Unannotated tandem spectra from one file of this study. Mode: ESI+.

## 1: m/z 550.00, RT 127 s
[391.298, 999],
[545.881, 749],
[167.044, 500],
[523.514, 500]

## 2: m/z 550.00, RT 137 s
[317.184, 999],
[361.255, 999],
[547.297, 999],
[547.840, 999]

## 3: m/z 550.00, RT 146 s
[391.297, 999],
[171.147, 446],
[392.298, 433],
[413.278, 433],
[207.165, 300],
[279.173, 266],
[545.315, 204],
[545.727, 200],
[546.822, 200],
[547.531, 200],
[251.188, 166],
[282.279, 165]

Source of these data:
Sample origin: Phyllidiella
MS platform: Q-Tof ultima
This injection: method: Q-Tof Ultima
Study: Isothiocyanate Sesquiterpene Library
MassIVE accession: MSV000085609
